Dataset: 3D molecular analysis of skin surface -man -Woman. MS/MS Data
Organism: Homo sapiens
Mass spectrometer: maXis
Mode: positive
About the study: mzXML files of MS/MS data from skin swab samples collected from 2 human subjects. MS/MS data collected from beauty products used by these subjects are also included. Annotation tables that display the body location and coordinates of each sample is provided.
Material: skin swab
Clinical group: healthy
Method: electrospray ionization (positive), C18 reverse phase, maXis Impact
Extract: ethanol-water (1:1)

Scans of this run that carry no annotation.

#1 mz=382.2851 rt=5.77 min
m/z;intensity [%]
177.1330;12
201.0892;10
212.1660;11
223.1739;15
268.0827;11
361.1345;10
362.2436;10
365.2462;13
367.6503;11
382.2886;100

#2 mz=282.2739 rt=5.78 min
m/z;intensity [%]
97.0647;11
127.1105;9
155.1416;9
171.1163;12
203.8847;10
205.1200;8
252.2673;23
266.2773;9
280.2193;9
282.2773;100

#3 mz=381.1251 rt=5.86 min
m/z;intensity [%]
142.9395;58
233.8974;51
294.1832;42
316.3697;60
343.1275;100
348.7060;48
361.2530;45
363.0292;43
363.1847;43
379.2406;71

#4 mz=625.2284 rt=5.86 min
m/z;intensity [%]
97.1022;27
133.0993;26
311.1270;81
312.1287;27
337.1043;100
338.1074;89
343.1232;26
437.2030;26
589.2870;27
623.3499;26

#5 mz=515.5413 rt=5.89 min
m/z;intensity [%]
251.7754;19
258.2788;100
303.3138;17
321.3888;16
376.2928;19
469.1200;17
494.3368;18
505.2425;31
513.2892;23
515.5447;39

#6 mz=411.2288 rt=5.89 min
m/z;intensity [%]
225.1089;52
236.1008;66
282.1564;57
339.2350;49
350.3775;54
370.2518;57
378.7253;51
407.8218;51
409.1973;100
409.2421;83

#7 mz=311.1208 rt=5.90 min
m/z;intensity [%]
111.1171;98
142.9610;73
143.0347;81
155.1123;100
247.1664;77
249.1731;69
265.1716;94
266.8727;69
275.2547;69
291.1563;85

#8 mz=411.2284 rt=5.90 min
m/z;intensity [%]
121.1046;70
155.1668;55
164.1517;61
207.1408;70
219.7507;66
276.9976;71
331.0291;71
345.1436;57
409.1986;100
409.2694;79

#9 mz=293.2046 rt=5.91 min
m/z;intensity [%]
120.8813;19
137.0571;25
179.1445;22
204.1895;29
221.1189;21
221.9839;24
253.1791;23
272.0675;26
291.2018;23
293.2068;100

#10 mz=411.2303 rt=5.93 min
m/z;intensity [%]
309.0978;7
312.1321;7
325.3966;9
358.6622;8
375.1152;7
377.2577;13
404.1553;10
409.2116;8
409.3008;8
411.2357;100

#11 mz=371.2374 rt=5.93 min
m/z;intensity [%]
170.9006;23
171.0984;26
180.2169;30
189.0052;26
200.8781;31
211.9347;31
255.2303;58
369.2673;85
369.2967;41
371.2417;100

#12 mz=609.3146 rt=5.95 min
m/z;intensity [%]
128.0798;83
190.1315;88
224.9173;83
343.1386;87
384.1470;98
500.6662;75
534.7531;83
537.6151;77
580.4401;83
607.3437;100

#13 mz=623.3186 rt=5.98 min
m/z;intensity [%]
170.0561;81
175.1102;62
209.1048;58
337.1095;100
360.2397;76
367.1478;58
597.3736;61
609.3562;58
620.3717;100
621.3486;62

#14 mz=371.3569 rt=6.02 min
m/z;intensity [%]
132.1068;21
251.1497;16
279.2345;19
281.2136;23
282.2783;100
283.2804;46
284.2758;16
300.1978;16
307.2669;20
350.6858;17

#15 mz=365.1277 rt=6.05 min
m/z;intensity [%]
133.1040;67
194.0903;61
213.0578;54
262.9369;64
271.1393;71
290.8916;51
340.2066;73
343.1978;70
356.3858;57
363.2305;100

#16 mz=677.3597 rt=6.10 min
m/z;intensity [%]
109.1059;63
292.2036;80
365.1364;100
367.2246;54
368.3138;84
502.3250;56
515.3170;67
625.2701;64
655.7071;57
675.4367;70

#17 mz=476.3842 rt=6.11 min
m/z;intensity [%]
119.0913;28
125.0636;29
195.0924;25
235.1561;25
283.2605;100
284.2635;48
285.2936;29
347.1726;31
411.1879;27
428.1982;26

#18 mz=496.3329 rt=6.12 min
m/z;intensity [%]
184.0701;99
209.1191;30
266.7035;29
295.1877;30
340.8637;31
382.3351;32
458.2587;37
494.1984;39
494.2974;32
496.3388;100

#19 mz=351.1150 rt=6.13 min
m/z;intensity [%]
178.9844;38
189.0105;36
199.1777;39
230.0623;46
279.2742;44
295.2810;36
314.9583;37
331.1926;100
349.2648;38
349.3265;38

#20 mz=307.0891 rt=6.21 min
m/z;intensity [%]
105.0325;50
109.0436;53
163.0736;100
164.0830;71
187.1167;62
289.1862;56
291.1859;54
291.2057;63
305.1414;50
305.1662;55

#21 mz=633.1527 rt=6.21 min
m/z;intensity [%]
189.9507;12
221.9723;15
307.0941;100
307.1419;20
308.0961;58
309.0994;15
320.0590;14
349.0585;63
350.0658;24
631.3692;16

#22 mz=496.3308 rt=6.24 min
m/z;intensity [%]
125.0021;31
126.0095;11
177.1048;12
184.0702;10
185.0048;11
200.1516;12
351.1418;12
379.1787;11
477.3186;10
496.3359;100

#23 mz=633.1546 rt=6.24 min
m/z;intensity [%]
125.0884;23
187.1170;23
205.0896;29
307.0969;100
308.1006;30
349.0566;63
350.0598;25
405.1555;24
499.3323;27
631.4285;24

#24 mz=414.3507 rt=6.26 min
m/z;intensity [%]
133.1066;43
233.0952;41
293.9282;36
295.2616;67
296.2676;39
330.3930;33
355.1666;35
371.1649;38
373.1263;36
412.3319;100

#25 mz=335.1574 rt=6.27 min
m/z;intensity [%]
136.0783;39
150.0630;37
159.0440;41
253.2156;100
292.2075;37
293.2188;35
313.2066;33
332.3168;34
333.2063;41
333.2390;37

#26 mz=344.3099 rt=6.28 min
m/z;intensity [%]
106.0979;26
163.0750;53
250.9043;34
283.2637;100
297.1440;34
297.2884;29
307.0827;34
321.0533;30
324.1992;39
327.2561;32

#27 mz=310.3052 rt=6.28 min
m/z;intensity [%]
99.0557;18
148.0604;13
159.0136;17
168.8128;16
193.0299;14
197.1107;15
224.1244;13
258.1919;14
290.8817;15
310.3091;100

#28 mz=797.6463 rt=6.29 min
m/z;intensity [%]
132.1025;71
203.1416;27
209.1137;24
283.2660;35
290.2506;29
355.1649;42
367.2246;27
410.3238;100
411.3286;33
795.4684;32

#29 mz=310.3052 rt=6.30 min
m/z;intensity [%]
109.1037;23
126.0695;22
145.1227;28
179.0086;25
236.1705;24
245.1864;28
255.1590;28
292.2886;26
293.2928;27
310.3097;100

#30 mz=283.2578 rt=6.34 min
m/z;intensity [%]
103.0772;43
143.8284;49
163.1611;49
186.0833;15
187.0756;58
220.2169;45
221.1957;35
244.0999;43
267.2726;43
281.1743;100
